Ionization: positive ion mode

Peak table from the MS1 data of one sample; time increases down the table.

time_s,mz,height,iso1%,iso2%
902,927.272,1.4e1,-,-
902,286.917,2.5e1,-,-
902,131.539,7.1e0,-,-
903,256.917,2.6e1,-,-
903,608.611,2.2e1,-,-
903,533.501,8.1e0,-,-
903,640.618,6.1e0,-,-
903,241.893,3.0e1,-,-
903,520.481,1.9e1,-,-
903,636.659,1.5e1,-,-
903,103.954,1.4e1,-,-
903,513.530,7.1e0,-,-
904,114.016,2.6e1,-,-
904,554.564,1.7e1,-,-
904,634.640,1.7e1,-,-
904,140.966,1.7e1,-,-
904,552.556,1.6e1,-,-
904,533.501,8.1e0,-,-
904,510.507,1.7e1,-,-
904,494.801,1.3e1,-,-
904,207.019,1.3e1,-,-
904,614.571,9.1e0,-,-
904,111.676,5.0e0,-,-
905,110.020,2.9e1,-,-
905,183.970,1.4e1,-,-
905,465.269,2.0e1,-,-
905,117.967,1.8e1,-,-
905,102.508,1.5e1,-,-
905,116.961,4.1e0,-,-
906,142.991,3.4e1,-,-
906,113.967,2.4e1,-,-
906,562.542,1.9e1,-,-
906,468.467,1.1e1,-,-
906,485.270,1.0e1,-,-
906,674.682,1.0e1,-,-
906,578.557,2.2e1,-,-
906,496.491,1.8e1,-,-
906,606.589,1.6e1,-,-
906,539.203,1.4e1,-,-
907,101.011,3.8e1,-,-
907,646.615,1.1e1,-,-
907,102.088,7.0e0,-,-
907,256.918,2.9e1,-,-
907,594.606,2.7e1,-,-
907,258.916,1.8e1,-,-
907,137.965,1.5e1,-,-
907,124.967,1.4e1,-,-
907,565.552,1.1e1,-,-
907,111.867,8.1e0,-,-
908,286.913,2.2e1,-,-
908,558.512,1.5e1,-,-
908,112.192,1.0e1,-,-
908,577.556,1.4e1,-,-
908,716.729,5.1e0,-,-
909,241.891,2.7e1,-,-
909,140.467,8.1e0,-,-
909,631.621,6.1e0,-,-
909,546.517,1.8e1,-,-
910,313.278,3.3e1,-,-
910,117.964,2.1e1,-,-
910,102.510,1.5e1,-,-
910,111.281,1.2e1,-,-
910,539.555,8.1e0,-,-
910,166.995,7.1e0,-,-
910,504.457,1.2e1,-,-
910,698.679,8.1e0,-,-
910,171.154,6.1e0,-,-
911,522.515,2.9e1,-,-
911,100.962,2.1e1,-,-
911,101.012,3.5e1,-,-
911,580.581,2.5e1,-,-
911,338.347,2.5e1,-,-
911,285.924,1.1e1,-,-
912,524.524,2.6e1,-,-
912,244.891,2.1e1,-,-
912,505.273,1.5e1,-,-
912,542.564,1.4e1,-,-
912,602.591,1.3e1,-,-
912,185.995,1.2e1,-,-
912,530.463,1.0e1,-,-
912,511.533,8.1e0,-,-
912,649.656,8.1e0,-,-
912,702.671,8.1e0,-,-
912,609.616,1.0e1,-,-
912,700.673,9.1e0,-,-
912,513.507,7.1e0,-,-
913,560.520,1.5e1,-,-
913,553.540,1.1e1,-,-
913,111.908,1.0e1,-,-
913,637.670,1.0e1,-,-
913,314.277,6.1e0,-,-
913,538.542,3.0e1,-,-
913,496.484,2.3e1,-,-
913,618.620,1.7e1,-,-
913,131.532,6.5e0,-,-
914,578.572,2.4e1,-,-
914,611.644,1.1e1,64,-
914,519.478,8.1e0,-,-
914,564.559,2.4e1,-,-
914,566.577,2.1e1,-,-
914,137.970,2.0e1,-,-
914,558.488,1.4e1,-,-
914,183.964,1.2e1,-,-
914,702.701,1.0e1,-,-
914,172.994,6.1e0,-,-
915,620.628,2.1e1,-,-
915,537.519,1.2e1,-,-
915,468.452,1.1e1,-,-
915,103.960,1.8e1,-,-
915,686.649,1.7e1,-,-
915,302.902,1.5e1,-,-
915,541.204,1.5e1,-,-
915,635.637,1.4e1,-,-
915,484.490,1.1e1,-,-
916,142.992,3.2e1,-,-
916,146.983,2.3e1,-,-
916,113.517,1.5e1,-,-
916,178.992,1.3e1,-,-
916,110.968,1.0e1,-,-
916,538.528,3.2e1,-,-
916,156.995,2.5e1,-,-
916,636.645,1.8e1,-,-
916,505.124,1.5e1,-,-
917,338.345,2.9e1,-,-
917,507.274,2.5e1,-,-
917,313.285,2.4e1,-,-
917,594.071,1.3e1,-,-
917,165.991,3.3e1,-,-
917,692.997,2.3e1,-,-
917,572.531,1.9e1,-,-
917,100.957,1.7e1,-,-
917,593.281,1.7e1,-,-
917,537.526,1.6e1,-,-
917,532.493,1.5e1,-,-
917,101.966,1.4e1,-,-
917,111.280,1.2e1,-,-
918,138.982,3.4e1,-,-
918,552.550,2.7e1,-,-
918,586.556,1.5e1,-,-
918,592.068,1.4e1,-,-
918,539.162,3.8e1,-,-
918,694.020,1.7e1,-,-
918,357.072,1.6e1,-,-
918,684.657,1.3e1,-,-
918,172.988,9.1e0,-,-
918,704.655,7.1e0,-,-
919,592.573,2.1e1,-,-
919,693.015,1.3e1,-,-
919,577.106,2.1e1,-,-
919,610.622,1.8e1,-,-
919,927.267,1.5e1,-,-
919,136.027,1.1e1,-,-
920,112.766,5.0e0,-,-
920,538.538,3.1e1,-,-
920,524.522,2.7e1,-,-
920,620.627,2.1e1,-,-
920,579.567,1.7e1,-,-
920,508.291,1.1e1,-,-
920,704.701,1.0e1,-,-
920,170.100,8.1e0,-,-
921,552.566,2.5e1,-,-
921,596.607,2.2e1,-,-
921,571.182,2.0e1,-,-
921,113.522,1.4e1,-,-
921,674.668,1.3e1,-,-
921,285.907,1.3e1,-,-
921,100.961,1.8e1,-,-
921,603.576,1.3e1,-,-
922,145.959,3.8e1,-,-
922,636.655,1.9e1,-,-
922,614.568,1.7e1,-,-
922,635.622,9.1e0,-,-
923,244.889,2.5e1,-,-
923,648.643,2.1e1,-,-
923,676.675,1.9e1,-,-
923,113.967,1.5e1,-,-
923,140.955,1.2e1,-,-
923,643.604,1.0e1,-,-
923,507.279,2.8e1,-,-
923,103.960,2.0e1,-,-
923,482.472,1.9e1,-,-
923,551.544,1.6e1,-,-
923,641.561,6.1e0,-,-
924,165.992,3.8e1,-,-
924,101.508,3.4e1,-,-
924,524.528,3.1e1,-,-
924,526.538,2.3e1,-,-
924,313.907,2.1e1,-,-
924,156.991,2.0e1,-,-
924,149.029,1.2e1,-,-
924,562.544,2.7e1,-,-
924,580.589,2.5e1,-,-
924,496.483,2.3e1,-,-
924,660.653,1.6e1,-,-
924,547.506,1.1e1,-,-
924,137.974,9.1e0,-,-
925,338.346,3.2e1,-,-
925,549.527,1.7e1,-,-
925,182.196,1.5e1,-,-
925,600.546,1.4e1,-,-
